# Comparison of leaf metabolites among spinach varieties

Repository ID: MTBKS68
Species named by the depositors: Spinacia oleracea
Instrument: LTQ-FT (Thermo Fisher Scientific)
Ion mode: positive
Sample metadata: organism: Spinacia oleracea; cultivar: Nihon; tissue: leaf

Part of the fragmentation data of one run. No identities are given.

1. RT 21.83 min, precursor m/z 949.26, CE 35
mz,intensity
707.33,75
749.53,13
787.28,12
850.77,93
913.86,21
917.24,15
930.09,40
931.25,100

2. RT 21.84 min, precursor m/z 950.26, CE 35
mz,intensity
385.19,47
389.19,57
546.25,60
553.95,71
564.24,56
690.38,45
697.22,38
840.27,45
869.39,100
932.38,27

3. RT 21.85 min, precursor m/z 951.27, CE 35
mz,intensity
271.05,6
339.35,13
424.26,6
442.47,4
456.34,10
478.80,12
507.40,12
723.88,8
725.55,5
726.39,8
761.05,8
771.29,100
773.34,16
789.39,94
901.24,5
907.11,16
933.16,10
933.89,9

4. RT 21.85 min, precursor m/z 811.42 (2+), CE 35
mz,intensity
665.80,4
666.43,12
680.18,49
680.88,19
722.90,15
728.12,6
736.72,100
737.44,31
788.54,19
793.27,7
793.99,5
1065.48,5
1066.48,6
1164.49,10
1165.55,18
1166.55,5
1221.57,3
1222.55,8

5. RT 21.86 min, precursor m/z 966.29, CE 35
mz,intensity
466.30,26
479.10,63
486.23,17
564.17,45
651.29,38
659.11,38
730.71,100
740.65,27
786.08,17
790.31,29
793.27,17
804.35,69
891.56,20
901.87,89
916.21,19
927.16,81
934.20,27
947.97,57

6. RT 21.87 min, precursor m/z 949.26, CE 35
mz,intensity
608.56,58
682.85,100
697.31,14
701.12,15
798.26,81
883.39,30
905.46,67
917.52,37
930.72,15
931.44,36

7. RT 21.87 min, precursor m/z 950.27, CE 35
mz,intensity
479.05,9
541.42,15
563.08,3
592.71,13
648.21,5
701.74,15
759.29,100
774.50,10
847.02,7
862.18,12
917.60,10
932.29,6

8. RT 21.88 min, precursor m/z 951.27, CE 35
mz,intensity
321.19,12
349.85,10
479.24,32
491.30,11
651.56,13
703.47,11
710.51,12
726.26,19
741.50,12
745.06,13
760.57,13
771.51,100
773.35,25
789.44,88
859.28,14
894.59,13
913.94,26
933.08,19

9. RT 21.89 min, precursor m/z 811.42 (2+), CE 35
mz,intensity
666.13,15
679.76,21
680.52,42
722.31,5
723.03,10
727.68,7
736.66,100
737.44,22
788.24,21
793.21,8
794.05,5
801.84,3
1065.52,6
1066.49,5
1164.48,13
1165.56,16
1221.62,7
1222.55,6

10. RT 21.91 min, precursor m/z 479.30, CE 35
mz,intensity
199.03,5
293.15,11
314.21,11
317.23,28
319.12,13
331.96,9
345.14,5
368.26,8
396.83,12
397.76,5
425.22,32
443.22,94
444.45,5
461.21,100
463.66,6
469.19,18
469.96,17
470.93,9

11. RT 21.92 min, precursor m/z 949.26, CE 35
mz,intensity
443.27,15
450.98,58
486.22,25
567.91,52
574.00,98
583.66,39
593.33,36
722.34,26
733.18,12
773.24,100
811.52,13
867.15,69
900.13,17
916.86,12
931.13,11
933.88,12

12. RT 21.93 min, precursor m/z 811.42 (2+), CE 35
mz,intensity
665.84,3
666.54,12
680.19,55
680.87,16
722.95,16
728.61,4
736.77,100
737.49,30
788.53,26
793.80,8
1065.65,5
1066.51,6
1164.55,10
1165.50,19
1166.73,5
1221.66,5
1222.57,6
1223.50,3

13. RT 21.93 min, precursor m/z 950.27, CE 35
mz,intensity
448.32,29
506.48,29
565.22,29
597.75,27
682.03,18
723.18,72
734.00,32
741.47,24
751.57,8
795.12,100
859.82,53
934.18,100

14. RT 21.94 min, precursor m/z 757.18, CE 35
mz,intensity
332.00,11
347.10,100
389.16,6
491.04,4
509.35,2
518.39,3
728.63,2
738.91,5

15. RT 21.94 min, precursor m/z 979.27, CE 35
mz,intensity
437.18,21
675.39,21
695.07,18
805.64,32
817.68,62
898.11,14
898.96,42
921.23,100
925.83,43
943.21,13
951.68,69
960.27,61
963.53,64

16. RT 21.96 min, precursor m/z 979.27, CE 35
mz,intensity
519.60,18
592.25,33
675.28,28
686.91,58
739.10,31
803.34,23
817.37,82
895.44,25
916.81,60
926.18,40
935.53,67
939.05,61
946.18,100
947.53,51
951.09,10
957.76,57
961.63,69
963.47,32

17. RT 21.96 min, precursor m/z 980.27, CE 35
mz,intensity
389.19,5
390.09,6
429.35,6
455.46,8
479.82,7
494.27,20
560.60,9
592.20,6
642.22,4
758.16,10
775.62,12
790.30,13
818.08,8
919.32,100
936.56,7
943.90,13
962.46,10
963.89,43

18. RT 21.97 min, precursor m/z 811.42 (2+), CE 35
mz,intensity
666.24,15
680.23,63
680.99,19
723.02,17
728.02,6
736.75,100
737.58,35
788.44,23
793.40,6
794.17,7
995.46,4
1066.33,7
1164.67,11
1165.56,22
1166.61,7
1221.71,4
1222.53,9
1223.38,4

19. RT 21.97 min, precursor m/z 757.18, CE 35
mz,intensity
332.08,10
347.09,100
389.12,9
491.12,5
508.94,3
518.30,3
575.19,2
584.19,3
675.93,2
730.85,3
734.43,7
739.01,6

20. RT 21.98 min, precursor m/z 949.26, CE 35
mz,intensity
363.95,51
470.86,51
733.59,57
771.35,50
787.29,41
828.43,71
859.20,100
876.92,44
922.05,41
930.64,76

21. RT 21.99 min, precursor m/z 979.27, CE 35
mz,intensity
685.04,27
739.12,26
946.68,100
949.87,32

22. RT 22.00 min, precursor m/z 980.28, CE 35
mz,intensity
339.00,35
339.86,45
354.04,98
390.18,38
479.21,30
641.08,52
656.27,13
661.54,11
758.14,36
768.44,14
769.62,76
817.39,43
818.59,29
830.61,39
890.05,72
962.01,61
964.14,89
966.72,100

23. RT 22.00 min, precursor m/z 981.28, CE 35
mz,intensity
301.23,10
308.35,27
314.05,17
449.86,16
480.32,26
537.67,17
697.86,39
794.91,39
805.38,29
807.44,60
919.50,37
937.16,20
942.33,27
958.98,63
960.52,100
963.14,13
964.41,17
967.27,99

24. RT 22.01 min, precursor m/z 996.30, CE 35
mz,intensity
498.62,51
672.32,44
800.56,29
854.96,74
931.79,6
933.50,25
952.25,19
956.32,30
959.17,85
964.29,30
980.60,100

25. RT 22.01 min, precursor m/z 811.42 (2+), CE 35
mz,intensity
666.22,14
666.90,4
680.20,43
680.96,13
722.75,10
723.46,5
736.90,100
738.02,5
788.24,13
788.90,7
793.18,6
793.94,5
1065.40,4
1066.53,8
1164.66,9
1165.54,14
1166.53,7
1222.48,6

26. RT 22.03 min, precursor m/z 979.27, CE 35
mz,intensity
363.22,10
522.38,12
939.22,61
943.00,100

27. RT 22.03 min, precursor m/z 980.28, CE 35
mz,intensity
338.85,30
340.34,18
406.48,14
480.24,11
605.01,40
720.33,13
804.25,31
810.48,35
819.35,51
847.33,47
873.25,19
877.30,100
962.66,23
963.67,11

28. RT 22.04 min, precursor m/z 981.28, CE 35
mz,intensity
359.26,15
478.84,22
502.32,14
568.40,20
633.36,20
671.26,20
805.18,11
819.54,21
849.66,20
852.20,12
860.65,20
881.42,79
893.25,15
905.99,70
910.04,100
927.73,68
949.30,25
963.16,45

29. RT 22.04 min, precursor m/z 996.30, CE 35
mz,intensity
635.00,9
672.22,23
761.11,16
774.95,42
874.42,9
886.39,43
901.88,19
946.29,31
963.20,100
972.38,26
981.23,22

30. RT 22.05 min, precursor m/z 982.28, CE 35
mz,intensity
518.93,55
582.99,85
638.32,17
643.49,41
657.15,48
820.31,100
823.36,14
829.33,32
880.76,29
932.12,20
962.53,29
963.24,26
964.45,35

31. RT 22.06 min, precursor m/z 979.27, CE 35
mz,intensity
675.46,9
731.78,80
817.17,26
903.77,95
942.26,40
947.04,22
965.95,100

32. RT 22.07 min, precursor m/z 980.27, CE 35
mz,intensity
338.93,20
340.35,11
358.99,17
389.08,9
479.27,20
501.35,7
553.37,15
563.79,9
620.98,12
791.58,9
818.09,15
847.33,7
878.30,24
916.40,12
918.59,32
949.47,10
961.18,9
967.04,100

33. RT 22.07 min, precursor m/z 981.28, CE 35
mz,intensity
308.09,10
361.32,41
462.17,20
615.24,20
676.25,32
693.25,20
732.48,19
784.32,49
787.63,52
808.27,77
810.90,74
819.68,52
820.68,100
829.35,81
895.72,68
949.09,70
962.98,16
963.86,59

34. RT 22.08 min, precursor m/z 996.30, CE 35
mz,intensity
424.22,6
572.40,20
595.97,16
619.78,8
813.39,10
841.81,7
842.97,34
921.29,14
949.06,15
952.50,4
978.44,36
980.59,100

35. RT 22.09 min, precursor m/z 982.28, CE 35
mz,intensity
339.11,9
478.84,6
492.11,10
519.38,21
591.05,19
700.93,10
820.50,10
829.60,30
875.30,15
881.67,7
907.48,15
936.40,18
945.90,52
946.95,31
950.15,37
954.39,100
955.92,39
964.48,11

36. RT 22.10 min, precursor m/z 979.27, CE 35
mz,intensity
315.85,24
330.08,15
803.62,8
907.43,8
965.34,100
966.49,78

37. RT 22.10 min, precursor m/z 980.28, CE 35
mz,intensity
427.94,11
510.65,12
553.37,53
599.32,13
656.25,8
780.42,16
786.15,8
829.23,17
913.16,47
947.16,12
959.09,65
967.55,100

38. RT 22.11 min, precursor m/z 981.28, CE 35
mz,intensity
525.12,24
656.97,5
722.00,6
733.24,6
736.58,38
784.25,6
802.84,18
804.91,12
810.88,23
812.12,28
813.56,3
819.57,4
830.14,100
915.68,38
931.34,9
936.77,7
948.78,10
963.07,62

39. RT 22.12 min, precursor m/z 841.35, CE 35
mz,intensity
401.11,5
464.26,5
490.24,6
522.21,6
603.25,5
611.09,3
626.22,24
629.23,5
643.15,4
647.12,51
652.18,33
670.06,8
679.09,31
684.10,32
773.26,3
791.19,10
805.14,3
809.13,100

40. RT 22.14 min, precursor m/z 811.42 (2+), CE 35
mz,intensity
666.52,16
680.20,51
680.86,21
723.02,14
727.95,10
736.74,100
737.41,39
788.47,25
793.67,11
995.46,5
1065.64,5
1066.54,9
1164.56,9
1165.51,21
1166.56,4
1221.52,4
1222.54,7
1223.64,4

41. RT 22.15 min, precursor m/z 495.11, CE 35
mz,intensity
333.06,100

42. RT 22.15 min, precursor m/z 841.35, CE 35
mz,intensity
401.18,3
464.23,5
490.09,5
508.19,3
522.26,7
603.09,5
611.26,3
626.15,22
629.10,7
643.12,4
647.17,54
652.23,29
670.20,5
679.18,30
684.12,34
765.24,3
791.19,11
809.16,100

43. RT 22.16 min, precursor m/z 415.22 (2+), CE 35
mz,intensity
406.23,100

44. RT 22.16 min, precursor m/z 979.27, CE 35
mz,intensity
627.21,22
830.46,5
864.31,8
888.33,19
911.36,15
917.80,50
937.70,61
947.29,32
953.55,51
961.07,9
963.28,100

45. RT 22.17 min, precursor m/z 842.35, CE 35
mz,intensity
401.15,4
464.18,4
604.12,4
626.34,7
627.32,17
630.32,4
644.29,4
647.41,17
648.17,34
652.36,7
653.23,22
670.94,6
679.39,7
680.19,23
684.24,8
685.17,22
792.25,9
810.13,100

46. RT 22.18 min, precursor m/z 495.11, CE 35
mz,intensity
333.03,100

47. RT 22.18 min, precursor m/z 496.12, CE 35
mz,intensity
333.08,36
334.16,100

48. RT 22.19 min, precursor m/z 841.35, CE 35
mz,intensity
401.08,4
464.31,5
490.18,6
522.07,8
603.16,6
626.18,24
629.26,6
643.07,5
647.19,54
652.14,32
669.95,7
679.13,31
684.09,34
773.22,3
791.22,10
805.22,3
809.18,100
823.17,4

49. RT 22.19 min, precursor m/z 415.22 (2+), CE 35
mz,intensity
406.27,100
592.29,2

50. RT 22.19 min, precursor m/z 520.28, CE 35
mz,intensity
301.95,14
306.78,15
357.98,13
369.04,22
373.26,16
418.12,21
424.10,28
425.08,37
431.08,38
443.92,14
459.25,16
472.14,31
474.14,18
492.49,29
497.24,22
501.97,100
503.34,46
511.27,30

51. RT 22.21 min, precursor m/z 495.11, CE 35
mz,intensity
333.14,100

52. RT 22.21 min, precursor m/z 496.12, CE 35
mz,intensity
333.06,36
334.16,100

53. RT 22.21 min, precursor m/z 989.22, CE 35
mz,intensity
372.07,9
601.25,8
850.32,5
853.21,7
860.66,4
895.64,31
923.86,100
961.82,57
965.27,17
971.24,27

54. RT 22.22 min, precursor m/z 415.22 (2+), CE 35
mz,intensity
397.17,3
406.26,100
503.93,3
546.71,3
547.75,2
575.41,6
592.27,3

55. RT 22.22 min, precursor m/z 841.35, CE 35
mz,intensity
401.23,5
464.18,7
490.13,7
522.12,10
603.09,6
626.30,24
629.18,9
643.20,6
647.13,62
652.22,38
670.05,6
679.23,41
684.21,39
765.28,4
791.22,10
808.71,10
809.32,100
823.19,5

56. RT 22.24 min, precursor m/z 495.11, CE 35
mz,intensity
333.09,100

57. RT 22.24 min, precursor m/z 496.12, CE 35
mz,intensity
333.07,35
334.07,100

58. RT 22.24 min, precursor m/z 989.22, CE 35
mz,intensity
423.58,19
661.29,20
718.07,20
918.78,27
924.36,18
927.12,60
933.99,52
937.67,55
940.40,93
943.28,42
951.53,46
953.49,28
955.81,34
956.92,100
969.66,41
970.97,84
972.52,58
976.39,36

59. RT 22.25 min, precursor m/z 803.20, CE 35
mz,intensity
307.92,3
309.03,56
316.99,2
318.01,20
333.04,100
375.33,3
410.32,4
428.39,5
477.00,5
495.19,21
658.88,3
672.99,3
695.66,7
723.14,2
727.50,3
729.55,6
737.92,3
746.90,3

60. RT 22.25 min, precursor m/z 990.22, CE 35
mz,intensity
633.30,25
678.48,30
808.53,13
827.19,25
828.20,44
894.28,55
967.72,54
974.01,100
976.61,42

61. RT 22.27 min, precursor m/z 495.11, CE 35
mz,intensity
333.04,100

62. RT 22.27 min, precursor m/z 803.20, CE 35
mz,intensity
245.15,2
309.09,46
317.21,2
318.21,16
333.12,100
456.23,2
471.07,2
477.05,3
495.12,19
640.65,5
672.80,3
681.03,2
729.26,5
781.06,2
788.69,4

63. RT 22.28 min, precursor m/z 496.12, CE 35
mz,intensity
333.07,47
334.07,100
452.17,3
478.32,2

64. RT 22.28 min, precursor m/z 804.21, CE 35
mz,intensity
309.13,100
310.23,24
318.20,20
333.29,98
334.19,41
384.82,11
495.03,13
496.18,31
592.32,9
659.14,9
715.16,9
729.43,34
730.23,16
744.17,30
759.47,18
770.96,10
780.71,24
785.55,13

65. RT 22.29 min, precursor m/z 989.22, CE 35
mz,intensity
509.34,12
902.31,15
903.23,16
910.28,13
923.52,21
926.36,21
937.69,13
948.01,26
951.59,33
953.40,16
956.04,24
960.41,28
963.42,19
964.54,35
966.98,37
970.82,48
973.03,100
975.02,20

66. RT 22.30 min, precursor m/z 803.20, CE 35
mz,intensity
309.17,48
317.13,6
318.14,19
333.17,100
365.36,3
375.03,9
471.03,6
476.79,2
495.07,24
496.26,4
658.74,7
672.69,3
680.94,6
720.62,2
729.30,8
737.30,4
785.03,3
788.38,4

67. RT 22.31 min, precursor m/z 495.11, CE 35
mz,intensity
333.12,100

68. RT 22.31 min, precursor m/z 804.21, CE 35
mz,intensity
309.20,70
310.05,12
318.08,10
319.04,11
333.09,100
334.19,52
430.89,8
477.13,8
495.15,21
496.23,35
641.22,10
672.59,18
673.27,10
729.52,42
730.46,14
738.30,12
785.17,10
786.01,10

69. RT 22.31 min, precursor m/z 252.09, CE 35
mz,intensity
206.10,100
233.98,97

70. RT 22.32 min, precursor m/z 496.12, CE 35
mz,intensity
333.08,51
334.10,100
421.06,2
451.22,2
452.26,14
478.14,3
479.18,2

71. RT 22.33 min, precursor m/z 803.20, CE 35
mz,intensity
231.40,3
272.37,4
291.26,6
309.14,44
317.20,3
318.17,26
333.07,100
375.14,3
477.05,4
495.05,22
496.06,7
567.16,3
608.86,3
641.05,6
659.02,4
672.96,5
729.20,12
736.96,8

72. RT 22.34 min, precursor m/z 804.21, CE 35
mz,intensity
308.98,26
309.92,21
318.14,33
333.14,100
334.16,47
477.09,18
495.14,28
496.41,35
658.72,14
672.70,13
674.05,25
721.51,20
729.19,19
730.21,19
772.40,15
776.16,12
785.20,22
785.93,27

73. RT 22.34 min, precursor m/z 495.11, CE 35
mz,intensity
333.05,100
451.12,2

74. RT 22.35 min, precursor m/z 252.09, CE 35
mz,intensity
206.08,100
233.93,96
